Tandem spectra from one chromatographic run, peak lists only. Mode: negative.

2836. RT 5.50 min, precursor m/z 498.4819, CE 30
strong (>30%): 498.2875
weak (<5%): 498.0665 498.1125 498.4253 498.4601

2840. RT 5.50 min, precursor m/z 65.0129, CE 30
strong (>30%): 65.0129
weak (<5%): 60.0145

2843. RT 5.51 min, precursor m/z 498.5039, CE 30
strong (>30%): 55.3645 55.3680 124.5681

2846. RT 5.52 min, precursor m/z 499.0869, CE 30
strong (>30%): 124.8305

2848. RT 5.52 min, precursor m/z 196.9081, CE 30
strong (>30%): 106.5201 109.2395

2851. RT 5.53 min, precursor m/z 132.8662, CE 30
strong (>30%): 132.8662
weak (<5%): 53.3100 60.3355 79.1679 83.2827 85.6300 86.5814 96.9951

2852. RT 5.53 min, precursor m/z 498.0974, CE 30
strong (>30%): 196.9221

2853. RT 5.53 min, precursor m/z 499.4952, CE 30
strong (>30%): 124.8308

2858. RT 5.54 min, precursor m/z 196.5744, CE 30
strong (>30%): 63.1952 71.5648 79.8096 86.2618 128.9505 138.5608

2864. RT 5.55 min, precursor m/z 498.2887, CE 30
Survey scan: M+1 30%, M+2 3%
strong (>30%): 498.2877
weak (<5%): 196.9191

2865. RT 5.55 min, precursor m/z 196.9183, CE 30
strong (>30%): 64.2720 68.1376

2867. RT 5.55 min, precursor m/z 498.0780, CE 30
strong (>30%): 196.9191

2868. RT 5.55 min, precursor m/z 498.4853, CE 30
strong (>30%): 55.3646
medium (5-30%): 55.3680 124.5683

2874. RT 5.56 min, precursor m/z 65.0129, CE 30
strong (>30%): 65.0129
weak (<5%): 64.0051

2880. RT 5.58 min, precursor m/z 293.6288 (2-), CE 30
strong (>30%): 293.6288
weak (<5%): 50.0307 72.3679 73.4057 96.9583 111.2100 203.2265 262.7675 303.8913 490.2970

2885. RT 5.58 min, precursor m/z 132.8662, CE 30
strong (>30%): 132.8662
weak (<5%): 89.9656

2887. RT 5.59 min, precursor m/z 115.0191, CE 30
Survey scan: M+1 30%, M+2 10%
strong (>30%): 115.0189
medium (5-30%): 99.5951 104.7160 111.8075

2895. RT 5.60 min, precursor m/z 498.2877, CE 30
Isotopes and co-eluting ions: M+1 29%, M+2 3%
strong (>30%): 498.2876
weak (<5%): 196.9153

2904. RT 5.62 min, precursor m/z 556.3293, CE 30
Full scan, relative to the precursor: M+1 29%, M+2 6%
strong (>30%): 556.3293
weak (<5%): 139.0777 139.0906 198.2106

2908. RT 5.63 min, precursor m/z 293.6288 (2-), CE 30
strong (>30%): 293.6258
medium (5-30%): 196.7229
weak (<5%): 121.9771 255.3458 304.1953

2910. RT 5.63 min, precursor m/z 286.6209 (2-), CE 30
strong (>30%): 286.6210
medium (5-30%): 96.9584 476.2828
weak (<5%): 64.0892 65.2918 121.5806 123.1833 199.1481 275.4301 398.4731

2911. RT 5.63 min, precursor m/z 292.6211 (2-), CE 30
strong (>30%): 292.6208
weak (<5%): 96.9586 120.1704 212.3140 213.7585 251.8359 260.5600 357.1342 418.2154 487.0101

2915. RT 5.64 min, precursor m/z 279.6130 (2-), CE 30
strong (>30%): 96.9584 279.6130
medium (5-30%): 462.2666
weak (<5%): 69.9014 197.0759 463.2715

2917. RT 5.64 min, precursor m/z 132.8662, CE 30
strong (>30%): 132.8662
weak (<5%): 52.9194 69.0037 73.9369

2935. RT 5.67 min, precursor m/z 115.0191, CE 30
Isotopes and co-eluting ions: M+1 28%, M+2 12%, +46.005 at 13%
strong (>30%): 115.0194
medium (5-30%): 57.5673 92.7025 105.3884 113.3885

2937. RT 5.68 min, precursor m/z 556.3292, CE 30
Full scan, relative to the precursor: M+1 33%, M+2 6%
strong (>30%): 556.3293
weak (<5%): 61.8134 61.8175 139.0779 139.0907 196.6237

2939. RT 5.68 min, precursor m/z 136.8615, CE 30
strong (>30%): 136.8611
weak (<5%): 77.9457 79.9674 129.8338

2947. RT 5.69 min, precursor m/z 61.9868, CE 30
strong (>30%): 61.9867

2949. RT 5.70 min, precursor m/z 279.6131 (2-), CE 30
strong (>30%): 96.9585 279.6131
medium (5-30%): 462.2663
weak (<5%): 200.9255 463.2730

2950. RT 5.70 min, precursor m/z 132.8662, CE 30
strong (>30%): 132.8662
weak (<5%): 72.9912 75.0070

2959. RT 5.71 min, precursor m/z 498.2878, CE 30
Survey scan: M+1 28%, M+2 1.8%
strong (>30%): 498.2876
weak (<5%): 55.3645 55.3679 124.5682

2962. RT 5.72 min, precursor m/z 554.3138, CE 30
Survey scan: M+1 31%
strong (>30%): 554.3136
weak (<5%): 61.5895 61.5935 138.5738

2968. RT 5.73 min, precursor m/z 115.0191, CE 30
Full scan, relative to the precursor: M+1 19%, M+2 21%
strong (>30%): 115.0193
medium (5-30%): 50.4078 54.4803 59.1889 60.7701 81.7995

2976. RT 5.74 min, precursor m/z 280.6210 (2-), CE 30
strong (>30%): 280.6206
medium (5-30%): 96.9586 197.0587 464.2811
weak (<5%): 50.2835 89.6723 99.9560 192.8761 212.9286 371.8758

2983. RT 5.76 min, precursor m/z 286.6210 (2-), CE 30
strong (>30%): 286.6211
medium (5-30%): 96.9585 476.2832
weak (<5%): 71.6540 84.0046 97.6755 117.7980 144.3669 182.1569 550.1617

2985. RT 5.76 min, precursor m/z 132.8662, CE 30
strong (>30%): 132.8662
weak (<5%): 72.9915 75.0073

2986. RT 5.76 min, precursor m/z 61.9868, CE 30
strong (>30%): 61.9868

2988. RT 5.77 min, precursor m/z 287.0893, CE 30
strong (>30%): 96.9585
medium (5-30%): 106.9789 125.0230 235.2145
weak (<5%): 57.9807

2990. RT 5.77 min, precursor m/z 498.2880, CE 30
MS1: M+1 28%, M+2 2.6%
strong (>30%): 498.2879
weak (<5%): 55.3646 203.1043

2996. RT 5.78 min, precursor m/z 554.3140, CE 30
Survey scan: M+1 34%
strong (>30%): 554.3137
weak (<5%): 68.0746 113.0235 158.1808

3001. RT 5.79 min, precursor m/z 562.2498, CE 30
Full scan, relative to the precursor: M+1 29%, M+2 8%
strong (>30%): 482.2928
weak (<5%): 53.5873

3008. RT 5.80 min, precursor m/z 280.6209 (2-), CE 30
strong (>30%): 280.6208
medium (5-30%): 96.9584 464.2815
weak (<5%): 70.1531 70.1581 465.2850

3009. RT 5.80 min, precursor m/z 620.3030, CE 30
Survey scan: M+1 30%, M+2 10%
strong (>30%): 482.2928
medium (5-30%): 562.2471
weak (<5%): 53.5874

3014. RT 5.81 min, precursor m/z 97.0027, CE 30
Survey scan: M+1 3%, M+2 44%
strong (>30%): 97.0027
medium (5-30%): 50.1666 51.2616 53.7870 60.7584 78.9575

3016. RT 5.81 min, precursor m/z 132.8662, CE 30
strong (>30%): 132.8662

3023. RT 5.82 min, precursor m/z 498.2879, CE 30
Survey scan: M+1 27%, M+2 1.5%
strong (>30%): 498.2878
weak (<5%): 77.1095 261.9425 327.1077 337.9799

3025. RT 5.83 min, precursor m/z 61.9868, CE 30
strong (>30%): 61.9868

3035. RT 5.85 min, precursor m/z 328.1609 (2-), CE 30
strong (>30%): 75.0071 96.9585 328.1607
medium (5-30%): 85.0279 113.0229 481.2973 581.3122
weak (<5%): 57.0330 319.1544 482.3044

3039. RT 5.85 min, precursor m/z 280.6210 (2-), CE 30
strong (>30%): 280.6198
medium (5-30%): 96.9585 197.1597
weak (<5%): 64.8922 98.9546 112.9868 222.9055 304.2184 427.5966 463.2757

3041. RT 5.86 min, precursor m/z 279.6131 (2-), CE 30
strong (>30%): 279.6130
medium (5-30%): 96.9584 197.0774 200.9257 462.2679
weak (<5%): 58.1550 126.8056 236.9026 304.2197

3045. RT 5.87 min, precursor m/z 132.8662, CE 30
strong (>30%): 132.8661
weak (<5%): 72.9913 75.0069 127.9738

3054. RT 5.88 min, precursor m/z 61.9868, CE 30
strong (>30%): 61.9867

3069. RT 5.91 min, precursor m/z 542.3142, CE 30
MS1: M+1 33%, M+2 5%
strong (>30%): 542.3143
medium (5-30%): 199.6622
weak (<5%): 60.2566 60.2595 82.6546 103.3323 112.3378 125.7986 168.9047 209.0090

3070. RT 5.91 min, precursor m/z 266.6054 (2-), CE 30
strong (>30%): 266.6053
medium (5-30%): 96.9585
weak (<5%): 73.3460 151.9974 206.3105 214.4095 218.4398 277.8497 339.5326 436.2477

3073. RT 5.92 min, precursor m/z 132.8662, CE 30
strong (>30%): 132.8662
weak (<5%): 72.9912 75.0070

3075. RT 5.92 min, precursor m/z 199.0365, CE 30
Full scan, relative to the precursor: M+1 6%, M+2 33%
strong (>30%): 55.9957 66.2099 78.5503 87.0074 90.5410 101.8232

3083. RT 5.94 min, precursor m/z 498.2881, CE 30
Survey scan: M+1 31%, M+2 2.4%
strong (>30%): 498.2879
weak (<5%): 75.0982 92.9265 164.9788

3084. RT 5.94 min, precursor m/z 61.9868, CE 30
strong (>30%): 61.9867

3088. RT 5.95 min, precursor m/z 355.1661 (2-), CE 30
strong (>30%): 113.0228 267.1504 535.3076
medium (5-30%): 59.0123 71.0122 85.0278 95.0121 99.0072 267.6522 536.3112

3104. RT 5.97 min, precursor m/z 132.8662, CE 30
strong (>30%): 132.8662
weak (<5%): 72.9914 75.0070 128.8459

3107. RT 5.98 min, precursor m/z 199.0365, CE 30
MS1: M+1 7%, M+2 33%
strong (>30%): 87.0075

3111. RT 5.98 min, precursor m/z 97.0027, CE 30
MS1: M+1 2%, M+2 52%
strong (>30%): 78.9577 97.0030
medium (5-30%): 55.8366 86.7575

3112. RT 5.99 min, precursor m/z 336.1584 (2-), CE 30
strong (>30%): 336.1582
medium (5-30%): 75.0071 85.0278 96.9583 479.2854 497.2924
weak (<5%): 57.0331 112.0150 113.0230 306.5270

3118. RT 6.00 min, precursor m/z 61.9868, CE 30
strong (>30%): 61.9868

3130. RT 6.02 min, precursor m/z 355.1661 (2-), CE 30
strong (>30%): 113.0228 267.1505 535.3076
medium (5-30%): 59.0122 71.0122 85.0280 95.0120 99.0071 267.6518 536.3097

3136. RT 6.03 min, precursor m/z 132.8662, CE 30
strong (>30%): 132.8662
weak (<5%): 51.9226 72.9916 75.0070

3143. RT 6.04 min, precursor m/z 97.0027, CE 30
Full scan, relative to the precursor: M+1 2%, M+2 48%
strong (>30%): 78.9576 97.0028
medium (5-30%): 73.5954 76.3352 78.6805

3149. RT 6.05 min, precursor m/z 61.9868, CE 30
strong (>30%): 61.9867

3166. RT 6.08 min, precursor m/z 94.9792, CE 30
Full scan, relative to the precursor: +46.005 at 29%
strong (>30%): 79.9557 94.9792
medium (5-30%): 76.9684

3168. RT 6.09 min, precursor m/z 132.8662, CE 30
strong (>30%): 132.8662
weak (<5%): 67.9409 72.9913 75.0070 111.9779 115.0199

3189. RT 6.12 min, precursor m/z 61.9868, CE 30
strong (>30%): 61.9868

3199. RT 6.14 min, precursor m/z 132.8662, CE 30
strong (>30%): 132.8662
weak (<5%): 50.9334 72.9915 75.0071 107.8917

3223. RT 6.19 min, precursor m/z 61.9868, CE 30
strong (>30%): 61.9868

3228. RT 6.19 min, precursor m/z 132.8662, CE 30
strong (>30%): 132.8662
weak (<5%): 72.9915 75.0071

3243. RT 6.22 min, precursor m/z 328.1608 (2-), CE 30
strong (>30%): 75.0072 328.1609 481.2976
medium (5-30%): 85.0279 113.0228 141.8927 463.2875 581.3118
weak (<5%): 71.0123 464.2909

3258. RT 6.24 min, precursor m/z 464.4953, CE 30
strong (>30%): 74.0231
medium (5-30%): 402.2997

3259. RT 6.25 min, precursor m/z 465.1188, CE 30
strong (>30%): 74.0231
medium (5-30%): 75.0265 403.3028

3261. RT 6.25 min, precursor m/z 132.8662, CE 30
strong (>30%): 132.8661
weak (<5%): 50.0964 79.1848

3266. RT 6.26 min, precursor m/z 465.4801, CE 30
strong (>30%): 74.0231
medium (5-30%): 75.0265 403.3033

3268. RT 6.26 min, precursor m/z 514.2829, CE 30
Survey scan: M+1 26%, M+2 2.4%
strong (>30%): 514.2822
weak (<5%): 514.0988 514.4252 514.5200

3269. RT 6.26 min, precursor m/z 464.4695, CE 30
strong (>30%): 74.0231
medium (5-30%): 402.2993
weak (<5%): 116.0716

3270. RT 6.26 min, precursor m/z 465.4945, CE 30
strong (>30%): 74.0231
medium (5-30%): 75.0264 403.3026

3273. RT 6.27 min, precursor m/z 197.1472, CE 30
strong (>30%): 58.3197 67.3256 73.9903 81.0244

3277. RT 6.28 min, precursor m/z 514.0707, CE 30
strong (>30%): 514.2822
weak (<5%): 514.0972 514.4263 514.4604

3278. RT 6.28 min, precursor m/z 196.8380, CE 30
strong (>30%): 196.8370
medium (5-30%): 63.5001 65.1203 84.6867

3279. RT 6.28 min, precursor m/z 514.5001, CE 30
strong (>30%): 514.2822
weak (<5%): 514.0506 514.0991 514.4272 514.4642

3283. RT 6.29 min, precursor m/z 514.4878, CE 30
strong (>30%): 514.2822
weak (<5%): 514.1391 514.4270 514.4653

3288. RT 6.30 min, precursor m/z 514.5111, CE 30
strong (>30%): 196.7764

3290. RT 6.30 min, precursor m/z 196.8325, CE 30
strong (>30%): 51.7379 53.6941 55.9622 62.7815 86.2848

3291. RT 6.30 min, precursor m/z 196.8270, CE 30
strong (>30%): 155.0200 176.6059 180.4163 185.4848

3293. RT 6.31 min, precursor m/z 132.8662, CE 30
strong (>30%): 132.8662
weak (<5%): 58.2356 62.2480

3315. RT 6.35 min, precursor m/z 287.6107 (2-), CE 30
strong (>30%): 96.9585 287.6104
medium (5-30%): 199.7228 478.2625
weak (<5%): 92.4798 98.4499 106.2064 175.5737 204.9882 319.0565

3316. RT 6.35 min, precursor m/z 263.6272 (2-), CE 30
strong (>30%): 74.0231 263.6273 453.2297
medium (5-30%): 96.9585 454.2339
weak (<5%): 200.9796

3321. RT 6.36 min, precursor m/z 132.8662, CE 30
strong (>30%): 132.8662
weak (<5%): 72.9908 75.0071

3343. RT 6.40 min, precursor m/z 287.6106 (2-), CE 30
strong (>30%): 96.9585 287.6106
medium (5-30%): 478.2614
weak (<5%): 199.7212 479.2616

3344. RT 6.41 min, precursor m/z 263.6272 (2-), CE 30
strong (>30%): 74.0231 263.6271 453.2321
medium (5-30%): 96.9584 127.0858 131.5562 200.6176 284.0677
weak (<5%): 60.1914 69.7642

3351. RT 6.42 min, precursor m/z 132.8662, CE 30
strong (>30%): 132.8662
weak (<5%): 70.9632 72.9913 75.0069

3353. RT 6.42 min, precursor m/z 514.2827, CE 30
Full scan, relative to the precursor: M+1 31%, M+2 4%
strong (>30%): 514.2823
weak (<5%): 196.8349 375.9362

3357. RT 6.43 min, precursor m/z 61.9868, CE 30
strong (>30%): 61.9867

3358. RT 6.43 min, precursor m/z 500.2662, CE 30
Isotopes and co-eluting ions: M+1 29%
strong (>30%): 500.2672
weak (<5%): 55.5844 464.3011

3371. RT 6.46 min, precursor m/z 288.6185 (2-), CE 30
strong (>30%): 288.6184
medium (5-30%): 96.9585 480.2765
weak (<5%): 72.1526 72.1575 196.5374 481.2814

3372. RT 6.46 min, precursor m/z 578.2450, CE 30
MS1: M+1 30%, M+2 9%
strong (>30%): 498.2877
weak (<5%): 55.3644

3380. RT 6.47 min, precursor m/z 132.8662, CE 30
strong (>30%): 132.8662
weak (<5%): 72.9913 73.8888 86.9732 102.0416

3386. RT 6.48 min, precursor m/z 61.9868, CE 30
strong (>30%): 61.9868
weak (<5%): 54.9751

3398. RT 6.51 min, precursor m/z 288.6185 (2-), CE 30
strong (>30%): 288.6185
medium (5-30%): 96.9585 480.2769
weak (<5%): 72.2265 73.5196 81.0277 94.0321 102.7817 104.5289 243.8453

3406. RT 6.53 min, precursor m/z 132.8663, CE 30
strong (>30%): 132.8662
weak (<5%): 69.9249 75.0070

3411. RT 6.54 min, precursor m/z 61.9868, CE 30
strong (>30%): 61.9867

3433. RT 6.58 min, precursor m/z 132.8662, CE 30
strong (>30%): 132.8662
weak (<5%): 69.0290 130.8620

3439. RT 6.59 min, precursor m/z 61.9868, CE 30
strong (>30%): 61.9868

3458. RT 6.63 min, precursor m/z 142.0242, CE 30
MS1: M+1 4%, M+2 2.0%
strong (>30%): 51.2044 55.4615 71.0231 87.6648 97.0027

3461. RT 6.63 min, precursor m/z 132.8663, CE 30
strong (>30%): 132.8662
weak (<5%): 72.9912 76.9748 77.0253

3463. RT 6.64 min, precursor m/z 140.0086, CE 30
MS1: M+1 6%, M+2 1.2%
strong (>30%): 97.0028
medium (5-30%): 54.8842 62.3457 67.2545 80.3274 96.4155 98.6813 105.2648 140.0089

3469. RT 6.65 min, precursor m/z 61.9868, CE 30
strong (>30%): 61.9868

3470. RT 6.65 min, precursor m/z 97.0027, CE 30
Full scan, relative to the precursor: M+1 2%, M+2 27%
strong (>30%): 97.0027
medium (5-30%): 78.9573 91.2583

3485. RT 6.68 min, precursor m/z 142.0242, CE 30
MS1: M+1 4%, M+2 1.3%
strong (>30%): 71.0234 93.9346
medium (5-30%): 58.9749 60.0008

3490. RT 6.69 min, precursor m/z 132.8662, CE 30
strong (>30%): 132.8662
weak (<5%): 72.9914 93.0838 112.0708

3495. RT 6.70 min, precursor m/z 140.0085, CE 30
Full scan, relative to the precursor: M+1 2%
strong (>30%): 97.0029
medium (5-30%): 50.8523 140.0081

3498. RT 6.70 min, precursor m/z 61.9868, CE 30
strong (>30%): 61.9868

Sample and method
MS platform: Thermo Q Exactive Plus Orbitrap
Run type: pooled QC
Method: HILIC, negative mode
This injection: material: Jejunum
Data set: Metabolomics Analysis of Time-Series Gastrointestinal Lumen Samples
